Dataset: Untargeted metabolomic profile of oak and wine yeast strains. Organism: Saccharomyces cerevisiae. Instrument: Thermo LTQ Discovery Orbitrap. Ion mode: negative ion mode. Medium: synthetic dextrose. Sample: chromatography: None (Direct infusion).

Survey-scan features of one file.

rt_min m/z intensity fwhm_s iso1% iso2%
0.07 167.044 6.7e4 3 - -
0.08 96.961 9.2e6 1 - -
0.08 307.195 1.2e6 6 13 5
0.08 293.180 8.2e5 6 11 6
0.08 367.106 7.4e5 2 - -
0.08 168.028 1.6e5 3 - -
0.08 360.971 1.4e5 3 - -
0.08 328.059 1.3e5 2 - -
0.08 118.943 1.2e5 13 - -
0.08 323.190 1.1e5 7 - -
0.08 381.232 1.0e5 4 - -
0.08 571.290 8.6e4 5 - -
0.08 359.120 8.1e4 2 - -
0.08 276.848 6.4e4 2 - -
0.08 352.225 4.9e4 4 - -
0.08 178.973 4.5e4 3 - -
0.08 266.005 4.2e4 2 - -
0.09 279.164 6.0e5 6 - -
0.09 277.024 4.5e5 2 - -
0.09 306.077 4.4e5 10 - -
0.09 265.148 3.9e5 6 - -
0.09 259.023 3.3e5 10 - -
0.09 216.919 2.6e5 9 - -
0.09 178.964 2.0e5 10 - -
0.09 272.056 2.0e5 9 - -
0.09 404.045 1.9e5 8 - -
0.09 168.991 1.5e5 10 - -
0.09 337.206 1.5e5 6 - -
0.09 299.006 1.4e5 5 - -
0.09 285.010 1.1e5 4 - -
0.09 229.012 9.9e4 4 - -
0.09 238.892 9.2e4 6 - -
0.09 208.974 9.0e4 3 - -
0.09 238.985 7.8e4 10 - -
0.09 325.126 7.2e4 2 - -
0.09 383.115 6.9e4 12 - -
0.09 174.947 6.8e4 9 - -
0.09 205.036 6.7e4 8 - -
0.09 190.964 5.8e4 9 - -
0.09 171.007 5.8e4 2 - -
0.09 287.978 5.7e4 3 - -
0.09 344.033 4.7e4 4 - -
0.09 173.105 4.5e4 3 - -
0.09 154.999 3.2e4 3 - -
0.10 272.089 1.3e5 9 - -
0.10 143.047 1.2e5 9 - -
0.10 265.012 9.5e4 3 - -
0.10 174.938 9.2e4 10 - -
0.10 191.020 7.7e4 9 - -
0.10 479.070 7.4e4 4 - -
0.10 339.200 6.2e4 12 - -
0.10 426.026 6.0e4 8 - -
0.10 244.014 5.5e4 7 - -
0.10 173.010 4.6e4 2 - -
0.10 378.973 4.1e4 9 - -
0.10 425.259 4.1e4 3 - -
0.10 378.073 1.3e5 8 - -
0.10 309.175 5.4e4 8 - -
0.10 439.076 3.5e4 7 - -
0.10 129.093 3.1e4 5 - -
0.10 565.048 2.9e4 2 - -
0.11 336.860 1.8e5 6 - -
0.11 356.991 6.9e4 6 - -
0.11 266.152 4.7e4 8 - -
0.11 196.976 2.9e4 9 - -
0.12 338.989 3.7e5 8 - -
0.12 289.034 7.8e4 12 - -
0.12 218.914 3.6e4 5 - -
0.13 299.260 2.7e5 9 21 -
0.13 218.906 1.8e5 6 - -
0.13 88.041 1.1e5 10 - -
0.13 132.997 1.0e5 8 - -
0.13 87.009 1.0e5 11 - -
0.13 117.037 1.0e5 4 - -
0.13 297.244 9.9e4 7 - -
0.13 269.213 8.9e4 9 - -
0.13 280.168 7.3e4 6 - -
0.13 195.927 5.0e4 4 - -
0.13 313.045 4.9e4 9 - -
0.13 223.029 4.9e4 10 - -
0.13 458.939 4.7e4 6 - -
0.13 456.808 3.9e4 4 - -
0.13 113.061 3.1e4 8 - -
0.14 96.961 1.5e7 5 - -
0.14 255.233 4.2e6 8 16 -
0.14 194.928 4.1e6 4 - -
0.14 283.265 3.0e6 10 - -
0.14 216.910 2.0e6 7 - -
0.14 79.958 2.0e6 6 - -
0.14 227.202 1.9e6 7 13 -
0.14 281.249 1.2e6 7 18 -
0.14 253.218 7.6e5 7 17 -
0.14 171.140 3.7e5 7 15 -
0.14 271.228 3.1e5 9 20 -
0.14 352.834 2.7e5 4 - -
0.14 241.218 1.8e5 7 15 -
0.14 143.108 1.4e5 8 - -
0.14 59.014 1.4e5 12 - -
0.14 314.878 1.2e5 5 - -
0.14 368.807 1.2e5 5 - -
0.14 269.249 1.0e5 7 - -
0.14 311.169 1.0e5 9 - -
0.14 81.954 8.0e4 5 - -
0.14 196.933 6.7e4 3 - -
0.14 241.012 5.5e4 9 - -
0.14 275.018 5.1e4 4 - -
0.14 321.211 5.0e4 15 - -
0.14 213.186 4.8e4 8 - -
0.14 285.271 4.5e4 5 - -
0.14 176.936 4.1e4 6 - -
0.14 282.954 3.5e4 6 - -
0.14 78.959 4.0e5 9 - -
0.14 196.924 3.0e5 4 - -
0.14 199.171 3.0e5 8 14 -
0.14 71.014 2.3e5 9 - -
0.14 91.041 1.7e5 6 - -
0.14 119.035 1.5e5 11 - -
0.14 330.851 1.1e5 4 - -
0.14 98.965 1.0e5 6 - -
0.14 118.051 8.9e4 12 - -
0.14 184.986 8.5e4 7 - -
0.14 118.981 7.8e4 10 - -
0.14 115.041 6.6e4 10 - -
0.14 206.938 6.3e4 8 - -
0.14 114.057 5.5e4 6 - -
0.14 156.927 5.4e4 7 - -
0.14 266.959 5.2e4 5 - -
0.14 121.030 4.1e4 4 - -
0.14 158.926 3.3e4 5 - -
0.15 232.884 1.5e6 7 - -
0.15 194.937 6.8e5 8 - -
0.15 98.956 6.3e5 7 - -
0.15 89.025 3.7e5 12 - -
0.15 101.025 3.5e5 12 - -
0.15 325.185 1.4e5 9 - -
0.15 85.030 1.4e5 11 - -
0.15 130.088 1.0e5 7 - -
0.15 97.960 9.4e4 7 - -
0.15 472.782 7.2e4 5 - -
0.15 234.883 6.5e4 6 - -
0.15 354.831 4.1e4 5 - -
0.15 254.904 4.1e4 6 - -
0.15 254.079 3.8e4 8 - -
0.15 151.007 3.5e4 4 - -
0.16 113.025 3.4e5 12 - -
0.16 143.035 1.2e5 13 - -
0.16 116.072 1.0e5 5 - -
0.16 234.879 9.3e4 7 - -
0.16 488.756 5.8e4 4 - -
0.16 104.036 4.5e4 11 - -
0.16 307.080 4.3e4 7 - -
0.16 134.048 3.9e4 12 - -
0.16 160.008 3.3e4 6 - -
0.17 95.014 4.9e4 12 - -
0.17 243.030 3.9e4 6 - -
0.17 275.125 3.3e4 8 - -
0.18 393.085 2.4e5 4 17 -
0.18 374.817 6.2e4 8 - -
0.18 138.981 6.2e4 9 - -
0.18 216.929 5.3e4 8 - -
0.18 280.986 5.3e4 10 - -
0.19 111.009 6.5e5 9 4 -
0.19 379.070 4.3e5 8 15 -
0.19 254.866 1.5e5 8 - -
0.19 265.996 8.3e4 10 - -
0.19 390.790 6.6e4 5 - -
0.19 363.111 6.3e4 10 - -
0.19 154.999 6.3e4 4 - -
0.19 187.025 5.5e4 8 - -
0.19 392.089 5.3e4 8 - -
0.19 173.010 5.2e4 3 - -
0.19 281.970 5.0e4 9 - -
0.19 125.025 1.8e5 5 - -
0.19 434.930 8.5e4 10 - -
0.19 129.020 6.3e4 10 - -
0.19 335.079 6.1e4 4 - -
0.19 254.959 6.0e4 9 - -
0.19 450.903 5.9e4 4 - -
0.19 278.028 3.7e4 4 - -
0.19 317.038 2.6e4 3 - -
0.20 321.064 1.2e5 3 - -
0.20 314.980 1.1e5 10 - -
0.20 376.945 8.5e4 11 - -
0.20 270.840 8.4e4 6 - -
0.20 292.822 5.7e4 8 - -
0.20 153.017 4.9e4 10 - -
0.21 146.046 1.8e6 5 4 -
0.21 132.031 4.7e5 4 - -
0.21 102.057 4.4e5 11 - -
0.21 128.036 3.5e5 10 - -
0.21 131.083 3.3e5 15 - -
0.21 277.033 2.7e5 5 - -
0.21 184.002 1.7e5 7 - -
0.21 134.917 1.1e5 11 - -
0.21 247.064 1.1e5 4 - -
0.21 108.997 9.2e4 7 - -
0.21 344.033 8.2e4 6 - -
0.21 156.991 7.2e4 7 - -
0.21 195.911 7.2e4 13 - -
0.21 495.043 6.8e4 9 - -
0.21 188.057 5.8e4 5 - -
0.21 319.926 5.7e4 6 - -
0.21 139.008 5.4e4 3 - -
0.21 680.332 4.8e4 10 - -
0.21 325.934 4.5e4 3 - -
0.21 157.032 3.7e4 3 - -
0.21 85.011 2.8e4 4 - -
0.22 367.106 1.3e6 3 14 -
0.22 145.062 1.2e6 12 - -
0.22 366.109 3.5e5 4 - -
0.22 174.089 2.6e5 12 - -
0.22 325.126 2.5e5 5 - -
0.22 168.028 1.5e5 7 - -
0.22 326.110 9.3e4 3 - -
0.22 303.952 8.6e4 7 - -
0.22 224.948 6.4e4 10 - -
0.22 194.947 6.1e4 5 - -
0.22 205.053 5.4e4 13 - -
0.22 174.078 4.4e4 4 - -
0.22 221.013 2.7e4 4 - -
0.22 206.947 2.6e4 2 - -
0.23 154.063 1.0e5 5 - -
0.23 307.085 9.5e4 3 - -
0.23 439.274 4.0e4 7 - -
0.23 187.042 6.2e4 5 - -
0.23 354.152 4.6e4 5 - -
0.23 173.094 4.6e4 12 - -
0.23 215.033 4.0e4 4 - -
0.23 281.979 3.7e4 4 - -
0.24 127.052 1.1e5 12 - -
0.24 283.030 7.8e4 6 - -
0.24 183.018 7.3e4 8 - -
0.24 228.919 6.6e4 7 - -
0.24 146.066 6.5e4 10 - -
0.24 217.013 4.9e4 4 - -
0.24 336.962 4.7e4 6 - -
0.24 699.531 4.3e4 10 - -
0.24 266.005 4.3e4 5 - -
0.25 141.017 6.9e4 9 - -
0.25 131.036 6.2e4 13 - -
0.25 265.021 3.2e4 6 - -
0.26 195.919 5.4e4 12 - -
0.26 485.789 4.8e4 10 - -
0.26 356.908 3.6e4 4 - -
0.27 179.057 9.0e5 7 6 -
0.27 359.120 3.5e5 5 11 -
0.27 167.044 6.7e4 8 - -
0.27 268.860 4.5e4 8 - -
0.27 290.871 3.1e4 4 - -
0.27 212.045 3.0e4 4 - -
0.28 251.098 4.8e4 11 - -
0.29 783.652 4.0e4 16 - -
0.29 399.829 3.5e4 2 - -
0.29 274.897 2.7e4 5 - -
0.30 161.046 1.6e5 13 - -
0.30 281.108 1.1e5 5 - -
0.30 252.886 4.0e4 8 - -
0.31 57.035 8.5e4 12 - -
0.31 288.876 3.3e4 7 - -
0.31 165.078 2.4e4 4 - -
0.32 173.958 2.8e4 8 - -
0.32 196.963 5.6e4 13 - -
0.32 295.264 3.1e4 5 - -
0.32 256.855 2.7e4 4 - -
0.34 290.842 5.7e4 8 - -
0.34 196.974 2.8e4 8 - -
0.35 238.859 4.2e4 13 - -
0.36 376.814 3.2e4 5 - -
0.36 159.007 1.4e5 17 - -
0.36 115.017 1.2e5 21 - -
0.36 232.893 1.1e5 11 - -
0.36 320.844 9.4e4 12 - -
0.36 308.928 6.2e4 17 - -
0.36 132.937 5.7e4 10 - -
0.36 145.099 5.1e4 12 - -
0.36 278.852 2.9e4 4 - -
0.36 156.955 2.8e4 3 - -
0.37 198.906 7.5e4 19 - -
0.37 154.916 6.2e4 9 - -
0.37 311.296 5.0e4 10 - -
0.38 230.950 4.4e4 21 - -
0.38 225.008 4.4e4 10 - -
0.38 66.085 2.6e4 10 - -
0.39 157.064 1.5e5 23 - -
0.39 222.886 1.0e5 19 - -
0.39 147.068 5.0e4 10 - -
0.39 344.824 4.9e4 9 - -
0.39 382.818 4.6e4 7 - -
0.39 211.061 4.4e4 12 - -
0.39 188.903 4.1e4 17 - -
0.40 236.861 2.1e5 12 - -
0.40 276.854 1.3e5 12 - -
0.40 304.870 9.0e4 12 - -
0.40 270.849 7.2e4 16 - -
0.40 358.800 6.8e4 9 - -
0.40 298.865 4.1e4 4 - -
0.40 235.041 3.3e4 2 - -
0.40 195.903 2.7e4 4 - -
0.41 220.888 7.1e5 19 - -
0.41 160.950 2.4e5 18 - -
0.41 342.826 1.6e5 17 - -
0.41 318.901 7.8e4 9 - -
0.41 348.826 3.9e4 5 - -
0.42 173.105 1.2e5 20 - -
0.42 195.087 5.8e4 9 - -
0.43 196.977 2.7e4 5 - -
0.45 116.960 1.8e5 15 - -
0.45 94.981 2.8e6 16 - -
0.45 332.852 7.7e4 18 - -
0.47 322.883 3.1e4 5 - -
0.48 178.963 3.2e4 9 - -
0.49 262.878 4.2e4 20 - -
0.49 256.873 3.2e4 8 - -
0.50 87.568 2.0e4 4 - -
0.50 279.002 3.3e4 7 - -
0.50 223.029 2.7e4 4 - -
0.51 317.161 3.7e4 8 - -
0.52 248.870 2.1e4 4 - -
0.53 699.530 4.7e4 3 - -
0.53 145.105 2.4e4 4 - -
0.54 199.171 3.4e4 3 - -
0.54 321.211 2.4e4 6 - -
0.56 783.657 3.7e4 5 - -
0.56 322.883 3.2e4 6 - -
0.57 100.986 9.6e4 16 - -
0.57 196.930 2.2e4 4 - -
0.58 382.819 3.7e4 10 - -
0.58 360.840 3.4e4 17 - -
0.58 196.977 2.5e4 4 - -
0.60 216.005 3.2e4 6 - -
0.63 195.920 4.3e4 4 - -
0.65 699.537 3.4e4 4 - -
0.66 485.790 4.5e4 4 - -
0.67 199.170 2.4e4 5 - -
